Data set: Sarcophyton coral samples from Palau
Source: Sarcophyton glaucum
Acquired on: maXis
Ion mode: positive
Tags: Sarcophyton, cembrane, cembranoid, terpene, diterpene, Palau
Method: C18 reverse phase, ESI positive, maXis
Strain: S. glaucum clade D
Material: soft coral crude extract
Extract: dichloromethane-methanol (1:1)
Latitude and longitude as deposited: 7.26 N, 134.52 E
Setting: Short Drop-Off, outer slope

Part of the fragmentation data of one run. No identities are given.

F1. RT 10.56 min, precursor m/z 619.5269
[619.5258,100 363.2793,47 617.5077,42 540.0032,37 616.4963,22 367.2187,20 558.0134,15 477.9821,14 475.9858,11 455.9828,10]

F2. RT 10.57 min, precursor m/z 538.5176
[264.2559,100 265.2590,19 282.2679,14 252.2549,10 283.2709,3 253.2582,3 520.5075,2 266.2623,2 256.2510,2 502.4927,1]

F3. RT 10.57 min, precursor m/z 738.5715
[738.5712,100 614.5497,33 482.3223,27 358.2988,16 615.5523,13 483.3288,8 408.2838,4 663.5250,4 735.5698,4 664.5294,4]

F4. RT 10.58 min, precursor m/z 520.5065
[264.2558,100 265.2590,18 282.2662,15 252.2541,9 256.2534,3 518.4523,3 283.2719,3 253.2629,2 121.0750,2 266.2560,1]

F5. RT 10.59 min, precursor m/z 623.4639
[623.4658,100 540.0041,27 367.2173,19 620.5292,17 560.4999,14 84.9996,13 565.4586,11 621.5329,10 621.4420,9 477.9862,8]

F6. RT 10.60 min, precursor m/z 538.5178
[264.2562,100 265.2591,24 282.2672,14 252.2548,11 283.2711,3 520.5058,2 536.6104,2 253.2583,2 266.2618,2]

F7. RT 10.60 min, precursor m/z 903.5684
[625.2658,100 903.5693,98 626.2706,36 538.2545,32 565.2441,29 885.5572,27 537.2485,18 886.5608,15 607.2548,14 581.2733,13]

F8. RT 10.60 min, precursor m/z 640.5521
[640.5517,100 638.5331,32 297.1952,20 84.9993,11 637.4990,7 295.1799,6 195.1567,6 298.1984,4 177.1443,3 144.0799,3]

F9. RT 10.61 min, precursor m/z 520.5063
[264.2570,100 265.2599,24 282.2680,20 518.3675,17 517.3364,10 518.4507,10 518.4257,8 121.0732,7 517.3781,6 319.1701,6]

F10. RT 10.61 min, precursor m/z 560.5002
[560.4919,100 557.4532,97 558.4507,45 558.5189,31 302.2751,24 430.3350,13 147.0968,12 303.2119,12 431.3390,11 303.1774,11]

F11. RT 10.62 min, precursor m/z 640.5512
[640.5518,100 638.5359,25 297.1954,22 84.9995,21 195.1564,8 177.1451,7 144.0813,5 637.5012,5 285.2677,4 295.1809,4]

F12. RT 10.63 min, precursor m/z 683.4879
[680.5269,100 681.5293,75 683.4869,69 399.2448,62 424.2827,34 616.5273,32 617.5300,23 360.2785,18 400.2464,15 383.2494,13]

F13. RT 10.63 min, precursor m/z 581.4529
[581.4537,100 327.2202,63 325.2067,22 579.4365,19 328.2236,14 459.3775,12 323.1881,7 276.2209,6 578.4514,5 326.2074,5]

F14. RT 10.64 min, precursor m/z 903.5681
[625.2650,100 903.5693,88 538.2548,42 565.2440,31 537.2475,28 626.2704,23 885.5590,22 607.2549,17 566.2472,14 624.2602,14]

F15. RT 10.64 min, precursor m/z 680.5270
[680.5264,100 424.2822,31 616.5287,30 617.5329,17 360.2779,15 399.2441,14 325.2032,11 609.4845,10 425.2850,8 610.4938,8]

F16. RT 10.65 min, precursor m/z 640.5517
[640.5513,100 638.5338,22 297.1953,21 84.9990,18 195.1568,6 144.0794,6 385.2279,6 177.1440,5 298.1997,4 109.0752,4]

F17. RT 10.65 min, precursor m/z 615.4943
[615.4946,100 613.4782,21 357.2314,12 289.1628,3 612.5130,2 358.2365,2 335.2450,1 553.4606,1 359.2090,1 341.1981,1]

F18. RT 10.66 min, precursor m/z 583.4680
[583.4664,100 327.2195,94 581.4534,68 328.2245,28 325.2033,21 459.3772,10 580.4404,8 269.1734,8 515.4380,7 326.2072,6]

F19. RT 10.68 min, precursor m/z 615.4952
[615.4950,100 613.4814,14 612.4950,4 612.4747,4 357.2324,3 341.2010,2 289.1651,2 553.4548,2 363.2791,1 358.2410,1]

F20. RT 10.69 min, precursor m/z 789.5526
[789.5528,100 786.5908,16 787.5895,14 729.5348,12 279.0750,11 297.0846,7 730.5331,7 353.1487,5 617.4012,4 677.4241,4]

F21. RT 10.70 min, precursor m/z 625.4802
[625.4805,100 622.0291,70 369.2316,35 84.9995,24 623.4634,20 99.0172,17 623.0333,15 565.4582,12 311.2101,10 370.2351,10]

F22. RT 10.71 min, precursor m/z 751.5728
[751.5715,100 361.2668,7 749.5749,6 597.4471,5 748.5655,3 748.6071,3 685.5444,3 469.3062,2 389.2926,2 392.2842,2]

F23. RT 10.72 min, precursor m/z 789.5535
[789.5515,100 279.0742,17 786.5919,16 787.5912,12 729.5310,12 297.0856,10 617.4065,6 730.5389,5 280.0771,5 233.0637,3]

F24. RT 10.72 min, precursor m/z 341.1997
[341.1987,100 339.1814,18 112.0516,7 150.0775,6 149.0739,6 161.0782,5 193.0642,5]

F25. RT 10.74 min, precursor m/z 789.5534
[789.5528,100 279.0750,20 297.0862,16 786.5897,13 729.5287,12 787.5966,9 730.5208,5 235.0759,4 233.0650,4 617.4028,4]

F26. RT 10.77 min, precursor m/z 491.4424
[253.2029,100 113.0697,51 165.1069,49 235.1902,44 254.2035,22 217.1800,22 95.0575,22 83.0561,17 85.0722,13 107.0589,12]

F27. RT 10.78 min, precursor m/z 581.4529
[581.4545,100 325.2039,52 564.5332,28 326.2095,14 327.2176,12 546.5253,12 513.4239,10 579.4382,10 266.2728,8 280.2493,8]

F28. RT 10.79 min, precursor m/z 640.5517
[640.5502,100 297.1943,24 638.5365,16 84.9992,13 195.1565,7 298.1990,5 295.1794,4 144.0800,4 267.2565,4 177.1442,3]

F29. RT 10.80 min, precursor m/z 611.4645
[611.4637,100 355.2143,35 355.0623,29 609.4824,20 284.9993,11 299.0521,10 221.0675,8 239.0798,7 356.0627,7 356.2185,7]

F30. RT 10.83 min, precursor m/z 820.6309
[820.6320,100 817.6151,2 818.6208,2 818.6723,1 541.3735,1 179.0530,1 816.6257,1 802.6288,1 128.1208,1 496.3213,1]

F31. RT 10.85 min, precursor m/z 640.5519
[640.5520,100 297.1952,23 637.4833,17 638.5353,14 84.9990,14 638.4852,11 195.1572,6 177.1446,6 353.2007,4 298.1991,4]

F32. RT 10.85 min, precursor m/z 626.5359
[626.5359,100 623.4639,55 624.4681,39 563.4416,29 564.4452,17 84.9997,16 371.2482,11 311.2119,10 99.0166,6 307.1936,5]

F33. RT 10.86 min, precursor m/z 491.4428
[235.1899,100 236.1938,25 165.1067,21 253.2012,18 151.0897,13 81.0405,8 133.0783,7 179.1228,6 249.1721,6 135.0934,6]

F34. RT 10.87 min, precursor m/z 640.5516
[640.5512,100 637.4810,55 638.4840,40 297.1960,23 638.5298,20 353.1998,14 84.9995,13 195.1566,8 298.1991,6 177.1457,5]

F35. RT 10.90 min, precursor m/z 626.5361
[626.5358,100 99.0168,15 84.9999,13 623.4627,11 311.2128,10 624.4653,7 624.5210,5 623.0355,4 371.2530,3 297.1972,3]

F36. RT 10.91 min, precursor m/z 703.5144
[703.5127,100 701.5541,14 591.3881,14 592.3874,10 416.2519,8 700.5545,4 701.4454,4 168.0465,3 417.2657,3 389.2602,3]

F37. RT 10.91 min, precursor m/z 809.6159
[809.6155,100 807.6216,6 583.2513,2 806.6407,2 807.5615,2 158.9421,2 527.3441,2 555.2200,2 806.5856,2 669.5375,2]

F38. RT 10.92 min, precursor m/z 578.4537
[196.0770,100 578.4527,59 197.0801,6 276.2172,4 294.2325,4 576.5291,2 323.1894,2 325.2018,2 576.3916,2 575.4066,2]

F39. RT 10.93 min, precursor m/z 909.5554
[631.2527,100 909.5560,88 632.2532,38 613.2451,25 555.2346,19 537.2241,16 587.2605,15 581.2139,13 556.2357,12 538.2298,10]

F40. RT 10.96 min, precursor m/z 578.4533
[196.0760,100 578.4550,58 276.2195,16 197.0806,10 323.1858,8 575.4210,7 294.2314,6 277.2283,4 107.0590,4 576.4236,3]

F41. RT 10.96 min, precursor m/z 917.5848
[917.5839,100 639.2800,77 885.5564,46 579.2581,36 886.5583,28 607.2521,26 640.2855,26 580.2615,17 565.2424,11 552.2697,10]

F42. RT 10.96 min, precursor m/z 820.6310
[820.6298,100 817.6123,8 685.4344,8 818.6380,6 686.4269,3 355.1841,3 504.3657,2 757.5768,2 764.5660,2 145.0773,2]

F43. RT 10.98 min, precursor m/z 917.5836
[917.5841,100 639.2812,70 885.5570,49 579.2592,37 886.5615,33 640.2839,29 607.2538,29 580.2645,17 565.2430,16 552.2684,13]

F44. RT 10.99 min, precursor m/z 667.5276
[667.5287,100 552.3307,28 496.2658,22 608.3897,13 495.2605,9 497.2703,7 440.2000,7 553.3370,6 664.5768,6 664.5281,5]

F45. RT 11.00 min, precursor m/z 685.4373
[685.4371,100 682.5990,1]

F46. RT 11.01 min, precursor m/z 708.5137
[607.3906,100 551.3267,98 495.2624,84 663.4539,79 608.3947,39 664.4580,37 552.3295,36 496.2663,23 439.1983,15 609.3975,10]

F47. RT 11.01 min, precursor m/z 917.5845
[917.5840,100 639.2829,66 579.2580,32 640.2808,29 886.5632,25 885.5568,20 580.2640,19 643.2689,19 607.2524,17 565.2451,13]

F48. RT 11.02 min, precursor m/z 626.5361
[626.5346,100 311.2117,12 84.9988,11 99.0174,9 624.5266,5 623.0367,4 297.1956,3 191.1614,3 312.2164,3 144.0806,3]

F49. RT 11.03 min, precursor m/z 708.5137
[551.3270,100 607.3907,95 495.2628,86 663.4543,71 608.3945,42 552.3312,37 664.4581,35 496.2671,29 439.1981,14 665.4611,9]

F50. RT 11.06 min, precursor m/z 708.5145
[551.3284,100 495.2624,94 607.3912,88 663.4542,66 608.3950,39 664.4576,38 552.3294,37 496.2673,29 439.2003,13 609.3952,10]

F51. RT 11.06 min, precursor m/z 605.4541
[605.4539,100 603.4905,4 602.5659,3 603.4106,2 602.4865,2 325.2000,2 352.2512,1 603.5477,1 123.0562,1 545.4832,1]

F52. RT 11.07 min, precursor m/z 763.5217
[101.0444,100 760.6018,17 761.5980,17 102.1003,13 102.0459,5 184.0556,4 149.1087,4 384.3686,4 745.5722,4 109.0769,4]

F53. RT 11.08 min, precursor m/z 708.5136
[551.3273,100 495.2646,81 607.3917,74 663.4528,64 608.3925,43 664.4574,34 552.3306,33 496.2678,21 439.1993,17 639.4964,10]

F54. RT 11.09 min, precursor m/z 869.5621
[869.5616,100 867.6582,97 591.2606,59 592.2640,24 593.2690,6 104.0789,3 865.6583,2 533.2559,2 603.4515,2 866.6747,2]

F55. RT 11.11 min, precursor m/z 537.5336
[282.2677,100 283.2709,21 299.2949,21 281.2824,18 300.2967,5 284.2729,3 537.5309,3 264.2569,1]

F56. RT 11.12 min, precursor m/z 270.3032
[270.3028,100 186.2030,30 226.2375,17 187.2050,3 184.1880,3 227.2383,3 100.0847,2 158.1681,2 209.1717,2 268.2497,2]

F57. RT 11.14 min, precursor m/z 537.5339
[282.2671,100 299.2937,20 283.2707,19 281.2833,18 537.5344,4 264.2563,4 300.3035,3 535.5196,2 284.2718,2 179.0871,1]

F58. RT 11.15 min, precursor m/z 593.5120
[593.5119,100 337.2633,55 310.2996,18 338.2654,11 311.3068,8 327.3286,6 590.4800,5 212.0729,4 591.4401,3 309.3139,3]

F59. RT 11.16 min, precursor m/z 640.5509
[640.5496,100 297.1943,20 84.9993,17 638.5339,12 195.1571,6 177.1427,5 298.1982,4 285.2670,4 144.0798,3 267.2543,3]

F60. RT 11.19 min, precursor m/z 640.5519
[640.5517,100 297.1951,22 84.9995,18 638.5385,10 195.1562,7 177.1452,5 298.1979,5 144.0798,4 267.2565,3 285.2684,3]
